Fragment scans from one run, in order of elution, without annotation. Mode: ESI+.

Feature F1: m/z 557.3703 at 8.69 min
512.9496 5%, 524.9502 47%, 525.9503 36%, 526.9408 10%, 538.9843 100%, 539.9618 30%

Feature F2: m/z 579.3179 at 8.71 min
530.9449 20%, 531.9352 7%, 547.0014 7%, 547.9718 100%, 548.9275 59%, 549.9166 6%, 560.9541 8%

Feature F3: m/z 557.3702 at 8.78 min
512.9426 5%, 524.9497 36%, 525.9554 35%, 526.9594 10%, 538.9749 100%, 539.9303 32%, 540.9771 6%

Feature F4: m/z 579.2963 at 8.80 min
530.9344 20%, 531.9462 6%, 546.9711 8%, 547.9357 100%, 548.9385 51%, 549.9459 6%, 560.9974 7%, 561.9382 4%

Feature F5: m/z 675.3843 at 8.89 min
231.9878 13%, 288.0218 10%, 373.0831 23%, 442.0668 27%, 517.1113 26%, 629.2979 11%, 655.3480 73%, 656.3198 100%, 657.4385 53%, 658.4217 35%

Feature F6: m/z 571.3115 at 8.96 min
538.9319 31%, 539.9395 20%, 540.9220 8%, 552.9692 100%, 553.9312 40%, 554.9687 5%, 555.9663 4%

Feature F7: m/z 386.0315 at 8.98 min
255.0356 8%, 257.0876 6%, 273.0577 5%, 327.1604 5%, 349.0227 9%, 355.0671 5%, 366.0988 6%, 367.1137 39%, 368.1521 100%, 369.1089 25%

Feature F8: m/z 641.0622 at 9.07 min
495.1844 47%, 511.2409 30%, 513.2273 83%, 594.3657 25%, 595.3043 22%, 596.3223 100%, 597.3333 44%, 622.2431 30%, 623.3287 22%, 624.2979 90%

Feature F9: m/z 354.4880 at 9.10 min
294.2035 42%, 295.2152 13%, 312.1759 8%, 336.1880 100%, 337.2053 23%

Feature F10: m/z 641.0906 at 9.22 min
411.0060 24%, 493.2104 24%, 495.1305 36%, 513.0868 20%, 573.0826 17%, 596.2780 35%, 622.2717 39%, 623.3195 26%, 624.2650 100%, 624.5052 20%

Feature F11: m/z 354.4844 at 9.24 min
225.0639 6%, 294.1834 45%, 295.1241 12%, 295.2658 7%, 312.1671 6%, 336.1710 100%, 337.2582 20%

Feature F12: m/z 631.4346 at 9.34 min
231.9917 26%, 275.1229 44%, 331.1288 22%, 400.1148 27%, 467.1670 11%, 485.2053 22%, 596.2874 10%, 613.3326 34%, 614.3021 100%, 615.2853 26%

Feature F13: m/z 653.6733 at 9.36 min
405.0231 13%, 507.2306 47%, 508.1977 14%, 525.2612 79%, 526.2717 24%, 608.3540 100%, 609.2928 39%, 610.2849 16%, 636.3234 73%, 637.3536 21%

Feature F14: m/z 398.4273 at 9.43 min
296.2442 9%, 338.2392 93%, 339.2130 26%, 380.1693 100%, 381.1865 23%

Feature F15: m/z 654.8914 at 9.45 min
396.0941 30%, 509.2349 55%, 525.2274 36%, 527.2549 100%, 608.3150 48%, 610.2719 89%, 611.3547 50%, 636.3834 56%, 637.3059 32%, 638.3394 96%

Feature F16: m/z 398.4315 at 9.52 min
296.2322 10%, 338.2064 99%, 339.1995 28%, 380.2062 100%, 381.1680 24%

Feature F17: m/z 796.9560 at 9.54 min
276.9916 20%, 303.1192 7%, 308.9950 5%, 321.0214 6%, 342.9567 5%, 667.2410 4%, 735.3892 10%, 778.8883 5%, 779.4770 100%, 780.4273 49%

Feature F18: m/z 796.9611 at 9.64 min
252.9906 11%, 277.0457 15%, 321.0413 11%, 497.1733 12%, 498.0500 11%, 776.5657 18%, 777.2614 12%, 779.0547 11%, 779.4520 100%, 780.3917 25%

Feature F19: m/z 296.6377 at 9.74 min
109.0830 5%, 111.0877 100%, 124.0841 18%, 125.0286 93%, 138.9857 4%, 237.2091 12%, 240.1467 19%, 277.0540 27%, 278.1156 26%

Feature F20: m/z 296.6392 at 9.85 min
109.0133 54%, 136.9894 26%, 182.9897 30%, 190.9281 100%, 245.8972 72%, 253.1466 23%, 254.0532 76%, 276.9239 8%

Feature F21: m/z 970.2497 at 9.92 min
569.5531 33%, 598.1713 38%, 638.3121 63%, 638.5197 27%, 656.3395 100%, 657.4415 34%, 869.3811 34%, 934.5674 42%, 950.3482 34%, 953.2621 31%

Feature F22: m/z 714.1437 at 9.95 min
296.1807 44%, 310.1718 7%, 314.1970 100%, 328.3155 18%, 380.1649 7%, 694.2930 7%, 694.5709 10%, 695.3538 9%, 695.6552 10%, 696.5640 11%

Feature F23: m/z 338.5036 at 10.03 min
128.1082 46%, 139.0221 28%, 237.9295 26%, 263.2092 30%, 279.1464 24%, 294.2189 47%, 296.1807 37%, 297.1660 24%, 310.1479 71%, 320.1708 100%

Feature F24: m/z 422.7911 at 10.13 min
125.9928 11%, 144.0071 15%, 146.0001 9%, 170.0435 9%, 296.2006 92%, 297.2132 16%, 392.1170 21%, 404.2183 100%, 405.2272 28%, 406.2505 13%

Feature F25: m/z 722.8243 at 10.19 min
247.0680 4%, 291.0828 18%, 299.0129 5%, 334.9677 8%, 617.3022 6%, 661.3298 4%, 662.3599 4%, 705.3840 100%, 706.3527 26%

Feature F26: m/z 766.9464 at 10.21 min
247.0161 5%, 291.0996 23%, 309.0218 5%, 335.0630 10%, 353.0352 7%, 529.1885 6%, 661.2962 5%, 747.4963 4%, 749.4178 100%, 750.4084 29%

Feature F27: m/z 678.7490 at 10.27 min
291.0930 21%, 335.1280 8%, 535.2013 5%, 573.2461 6%, 660.6552 4%, 661.3580 100%, 662.3037 25%

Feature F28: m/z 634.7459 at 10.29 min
291.1197 10%, 308.0157 13%, 335.0295 10%, 336.0540 24%, 421.0241 12%, 491.0522 8%, 521.1595 27%, 522.1940 10%, 617.3198 100%, 618.2712 12%

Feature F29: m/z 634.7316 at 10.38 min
291.0544 9%, 307.9941 11%, 335.0600 11%, 336.0140 31%, 421.0170 9%, 491.1730 9%, 521.1578 29%, 549.2141 12%, 617.3436 100%, 618.2963 18%

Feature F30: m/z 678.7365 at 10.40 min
291.0898 15%, 326.1937 11%, 335.0611 7%, 376.1935 9%, 535.1123 6%, 573.2921 6%, 658.5835 9%, 660.3157 6%, 661.3509 100%, 662.3275 15%

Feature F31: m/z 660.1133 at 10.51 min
231.9892 42%, 303.1577 56%, 359.2195 19%, 430.1678 14%, 513.1874 16%, 624.3210 21%, 641.3968 33%, 642.3608 100%, 643.3212 25%, 644.4210 24%

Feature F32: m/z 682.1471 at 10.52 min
424.1302 16%, 535.2721 17%, 536.2982 27%, 537.2570 37%, 553.2925 23%, 555.3277 75%, 636.3914 37%, 638.3632 100%, 664.3763 33%, 666.3648 41%

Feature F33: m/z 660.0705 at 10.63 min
584.3672 16%, 585.3285 10%, 639.5765 5%, 640.3593 100%, 641.2946 45%, 642.3699 16%

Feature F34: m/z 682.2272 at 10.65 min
535.2505 43%, 536.3364 33%, 553.2881 77%, 555.2836 64%, 636.3940 88%, 637.3901 46%, 638.3724 73%, 664.3683 100%, 665.3961 37%, 666.3503 60%

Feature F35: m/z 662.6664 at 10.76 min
218.0031 11%, 336.0065 100%, 337.0247 19%, 354.0085 8%, 449.0701 27%, 450.0029 5%, 549.1909 80%, 550.1948 15%, 551.1793 6%

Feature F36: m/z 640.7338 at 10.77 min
185.9757 12%, 196.0824 100%, 197.0617 10%, 214.0523 44%, 214.9866 9%, 314.0713 9%, 427.0839 26%, 527.1298 46%, 528.1415 10%, 612.3051 18%

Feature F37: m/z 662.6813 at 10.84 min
218.0165 20%, 336.0107 100%, 337.0275 17%, 354.0080 10%, 449.0478 32%, 450.0210 4%, 549.2097 86%, 550.2074 20%

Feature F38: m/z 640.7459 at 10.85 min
186.0709 8%, 196.0477 100%, 197.0312 11%, 214.0437 45%, 214.9959 5%, 314.0462 11%, 427.0912 30%, 527.1635 43%, 528.1383 18%, 612.3087 13%

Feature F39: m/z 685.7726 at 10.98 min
196.0717 14%, 214.0415 8%, 427.1002 6%, 527.1841 5%, 640.3401 100%, 641.2545 26%

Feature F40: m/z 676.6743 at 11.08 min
218.0524 14%, 336.0551 91%, 337.0308 19%, 350.0308 46%, 449.0795 20%, 463.1234 33%, 549.2280 44%, 563.2422 100%, 564.2097 22%, 656.3633 13%

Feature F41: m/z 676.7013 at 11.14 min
336.0203 100%, 336.9979 21%, 350.0172 53%, 351.0151 13%, 449.0896 22%, 463.1019 27%, 549.1727 35%, 550.2003 14%, 563.2241 83%, 564.1780 17%

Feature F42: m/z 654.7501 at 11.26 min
196.0406 83%, 210.0649 100%, 214.0410 72%, 228.0873 20%, 426.9897 14%, 441.0789 23%, 527.2053 32%, 528.2015 10%, 541.2339 37%, 626.3032 14%

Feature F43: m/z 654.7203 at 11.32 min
196.0657 83%, 210.0672 100%, 211.1006 13%, 214.0324 51%, 228.0191 22%, 427.1046 15%, 441.0749 33%, 527.1459 28%, 541.2279 36%, 626.3232 26%

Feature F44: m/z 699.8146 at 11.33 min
196.0227 6%, 210.0567 14%, 654.3438 100%, 655.2957 24%

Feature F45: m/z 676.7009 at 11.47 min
218.0565 12%, 336.0229 99%, 337.0204 18%, 350.0211 51%, 350.9854 10%, 449.1312 18%, 463.1097 32%, 549.1951 46%, 563.2349 100%, 564.2234 22%

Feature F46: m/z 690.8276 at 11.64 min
232.0186 15%, 336.0198 42%, 350.0485 100%, 351.0703 21%, 463.1126 20%, 477.1664 15%, 563.2261 85%, 564.2431 18%, 577.2595 50%, 578.2197 17%

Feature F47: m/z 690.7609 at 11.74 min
232.0350 15%, 336.0307 48%, 350.0557 100%, 351.0629 18%, 463.1064 33%, 464.0864 9%, 477.1494 13%, 563.2338 71%, 564.2570 25%, 577.2493 51%

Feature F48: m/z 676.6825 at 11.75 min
218.0022 19%, 336.0161 100%, 337.1015 18%, 350.0567 52%, 463.1282 27%, 549.2064 62%, 550.2101 11%, 563.2758 92%, 564.2011 16%, 668.3950 32%

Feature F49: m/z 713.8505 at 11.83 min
210.0366 18%, 441.1446 5%, 541.2263 6%, 668.3906 100%, 669.3221 31%

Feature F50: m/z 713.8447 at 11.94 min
210.0459 22%, 228.0327 5%, 441.1352 4%, 640.3690 8%, 668.3686 100%, 669.3445 27%, 696.4338 13%

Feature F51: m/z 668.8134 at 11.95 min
196.0590 26%, 210.0717 100%, 211.0948 13%, 214.0086 20%, 228.0859 34%, 441.1306 22%, 455.1306 14%, 541.2073 32%, 542.2034 11%, 555.2045 10%

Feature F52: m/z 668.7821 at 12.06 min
196.0706 30%, 210.0559 100%, 211.0845 8%, 214.0355 16%, 228.0570 37%, 441.0909 20%, 541.2350 33%, 542.2285 11%, 555.2456 13%, 640.4058 11%

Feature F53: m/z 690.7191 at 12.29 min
232.0385 21%, 336.0600 39%, 350.0549 100%, 351.0334 17%, 463.1356 31%, 477.1255 14%, 563.2465 87%, 564.2089 20%, 577.2489 40%, 578.2310 11%

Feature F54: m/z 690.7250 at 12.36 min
232.0267 19%, 336.0157 53%, 350.0353 100%, 351.0812 14%, 463.1122 20%, 477.1485 12%, 563.2448 85%, 564.2050 17%, 577.2505 38%, 578.2249 14%

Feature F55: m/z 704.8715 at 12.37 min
232.0664 17%, 350.0463 100%, 351.0425 23%, 364.0566 12%, 368.0773 9%, 477.1338 32%, 478.1604 8%, 577.2477 94%, 578.2335 24%, 591.2887 7%

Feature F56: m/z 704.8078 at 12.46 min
232.0558 15%, 250.0434 4%, 350.0367 100%, 351.0015 28%, 364.0444 8%, 368.0517 12%, 477.1111 25%, 577.2794 93%, 578.2247 27%, 591.3076 5%

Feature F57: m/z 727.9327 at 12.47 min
210.0296 22%, 228.0719 9%, 555.2369 8%, 682.3940 100%, 683.3682 27%

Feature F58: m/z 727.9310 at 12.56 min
210.0617 21%, 211.0573 4%, 228.0596 8%, 555.2823 7%, 682.3922 100%, 683.3067 23%

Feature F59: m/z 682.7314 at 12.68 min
200.0558 6%, 210.0516 100%, 211.0692 11%, 228.0098 36%, 455.0612 16%, 456.1745 5%, 555.2214 36%, 556.2080 7%, 654.4101 8%

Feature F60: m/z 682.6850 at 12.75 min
200.0470 5%, 210.0481 100%, 211.0633 11%, 228.0373 33%, 296.1597 5%, 455.0926 26%, 555.2670 40%, 556.2201 13%, 654.3588 9%, 677.3827 5%

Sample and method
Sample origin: Fungi
MS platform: amaZon X
Preparation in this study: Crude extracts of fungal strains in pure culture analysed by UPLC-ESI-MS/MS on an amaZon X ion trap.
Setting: root endosphere isolate
Material: crude extract of pure fungal culture
Method: UPLC-ESI-MS/MS, amaZon X
Title: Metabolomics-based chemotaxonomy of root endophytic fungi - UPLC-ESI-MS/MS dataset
